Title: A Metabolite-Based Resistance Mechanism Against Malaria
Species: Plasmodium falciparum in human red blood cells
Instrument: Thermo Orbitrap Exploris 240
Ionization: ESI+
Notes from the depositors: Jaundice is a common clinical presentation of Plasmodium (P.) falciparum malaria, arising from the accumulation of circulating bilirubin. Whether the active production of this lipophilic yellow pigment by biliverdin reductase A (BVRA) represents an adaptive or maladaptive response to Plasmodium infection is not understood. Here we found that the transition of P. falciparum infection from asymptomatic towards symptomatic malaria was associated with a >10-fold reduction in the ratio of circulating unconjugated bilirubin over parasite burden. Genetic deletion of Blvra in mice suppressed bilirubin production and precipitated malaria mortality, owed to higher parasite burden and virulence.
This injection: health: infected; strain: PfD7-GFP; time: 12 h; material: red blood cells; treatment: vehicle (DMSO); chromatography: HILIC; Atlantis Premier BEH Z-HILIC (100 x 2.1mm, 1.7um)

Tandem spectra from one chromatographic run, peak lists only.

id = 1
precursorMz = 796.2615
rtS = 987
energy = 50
# ProductMz	INTENSITY
451.6492	96
665.9936	100
END

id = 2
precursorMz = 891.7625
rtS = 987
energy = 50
# ProductMz	INTENSITY
400.1613	41
467.1853	52
582.2854	46
654.3578	91
655.3567	43
726.3949	37
749.4521	60
767.4409	100
768.4279	62
820.4733	38
END

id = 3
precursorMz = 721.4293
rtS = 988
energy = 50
# ProductMz	INTENSITY
415.4230	100
END

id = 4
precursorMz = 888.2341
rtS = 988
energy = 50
# ProductMz	INTENSITY
110.0712	100
120.0812	31
129.1026	43
136.0759	29
END

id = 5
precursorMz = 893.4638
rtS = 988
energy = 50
# ProductMz	INTENSITY
400.1656	35
538.2333	40
553.3126	38
654.3611	100
728.8856	39
749.4347	49
767.4440	70
768.4466	40
772.9359	49
886.1454	37
891.4795	36
END

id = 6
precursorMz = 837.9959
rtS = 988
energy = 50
# ProductMz	INTENSITY
109.0454	27
110.0715	100
120.0807	39
332.8378	33
763.6232	31
809.5132	29
END

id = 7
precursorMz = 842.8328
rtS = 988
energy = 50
# ProductMz	INTENSITY
407.2045	42
434.6725	42
487.8467	38
524.2491	44
553.3040	62
612.3810	51
654.3574	100
767.4498	82
820.4725	50
839.4398	44
END

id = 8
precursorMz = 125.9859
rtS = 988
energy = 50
# ProductMz	INTENSITY
43.2836	83
53.5917	80
54.9099	85
84.9598	85
108.0453	100
END

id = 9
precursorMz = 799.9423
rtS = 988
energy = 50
# ProductMz	INTENSITY
538.2183	83
591.3042	77
641.3391	96
654.3472	84
706.4272	100
END

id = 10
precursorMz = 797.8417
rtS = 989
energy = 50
# ProductMz	INTENSITY
446.7343	41
497.2151	42
511.2654	37
553.3119	44
612.5923	38
654.3583	98
767.4499	100
768.4316	48
END

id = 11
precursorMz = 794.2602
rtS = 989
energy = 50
# ProductMz	INTENSITY
84.0805	56
110.0714	100
120.0813	52
127.0943	55
130.0418	55
642.7258	50
791.5989	57
END

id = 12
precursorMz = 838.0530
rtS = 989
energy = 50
# ProductMz	INTENSITY
110.0712	100
139.1097	28
206.0984	33
701.7399	36
END

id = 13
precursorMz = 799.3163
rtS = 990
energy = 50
# ProductMz	INTENSITY
637.3425	77
654.3567	100
670.3398	44
767.4314	85
END

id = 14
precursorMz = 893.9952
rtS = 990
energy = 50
# ProductMz	INTENSITY
532.2119	56
654.3569	78
767.4352	100
END

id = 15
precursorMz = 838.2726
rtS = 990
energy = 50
# ProductMz	INTENSITY
110.0713	100
129.1025	32
143.3451	21
221.9999	24
228.4142	24
251.4207	21
END

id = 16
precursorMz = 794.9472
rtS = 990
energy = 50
# ProductMz	INTENSITY
100.0186	83
104.0006	94
140.9511	92
226.9404	82
266.7392	86
313.6817	84
394.8024	100
END

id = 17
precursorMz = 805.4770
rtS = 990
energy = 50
# ProductMz	INTENSITY
407.8501	96
423.1943	87
435.3257	94
458.2644	95
496.5988	100
503.3145	83
535.3934	91
558.0143	97
560.1696	80
644.7471	77
696.3810	90
716.7388	79
727.4257	96
739.8878	90
END

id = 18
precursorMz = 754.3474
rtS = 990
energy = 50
# ProductMz	INTENSITY
97.9322	94
104.1163	94
144.1364	100
158.8328	94
177.0467	95
END

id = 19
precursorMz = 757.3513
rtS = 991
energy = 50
# ProductMz	INTENSITY
524.7864	35
553.3121	49
636.8441	41
637.3337	43
654.3586	100
655.3626	57
656.3683	46
693.3732	42
749.4265	44
END

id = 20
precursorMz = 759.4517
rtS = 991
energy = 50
# ProductMz	INTENSITY
637.3478	100
END

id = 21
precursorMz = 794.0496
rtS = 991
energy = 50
# ProductMz	INTENSITY
84.0804	55
110.0713	100
258.3062	60
342.7845	57
481.8821	67
END

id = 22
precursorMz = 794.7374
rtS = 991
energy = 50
# ProductMz	INTENSITY
84.0803	59
110.0713	100
181.7786	57
389.0788	56
END

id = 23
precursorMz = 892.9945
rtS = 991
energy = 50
# ProductMz	INTENSITY
484.2857	60
553.3102	54
612.3792	53
654.3583	81
767.4429	100
867.8636	54
END

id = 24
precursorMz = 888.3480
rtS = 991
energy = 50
# ProductMz	INTENSITY
104.9606	13
110.0710	100
120.0805	29
129.1015	17
END

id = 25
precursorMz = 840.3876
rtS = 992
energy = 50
# ProductMz	INTENSITY
476.2664	57
767.4448	100
772.4253	78
834.8415	53
END

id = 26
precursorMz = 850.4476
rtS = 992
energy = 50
# ProductMz	INTENSITY
407.2899	89
654.3605	100
657.5478	92
END

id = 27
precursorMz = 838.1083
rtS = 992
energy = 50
# ProductMz	INTENSITY
1048.7040	91
1342.8531	100
END

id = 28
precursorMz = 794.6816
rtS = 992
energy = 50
# ProductMz	INTENSITY
86.0965	100
91.9952	60
110.0715	65
157.8046	57
236.0259	58
END

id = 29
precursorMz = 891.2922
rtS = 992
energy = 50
# ProductMz	INTENSITY
467.1871	27
524.2491	40
553.3083	51
554.2955	28
637.3315	45
654.3554	92
655.3593	43
708.3599	26
749.4387	35
750.4346	41
767.4408	100
768.4500	41
820.4855	28
866.5134	36
END

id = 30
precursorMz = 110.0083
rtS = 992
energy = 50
# ProductMz	INTENSITY
46.6361	100
END
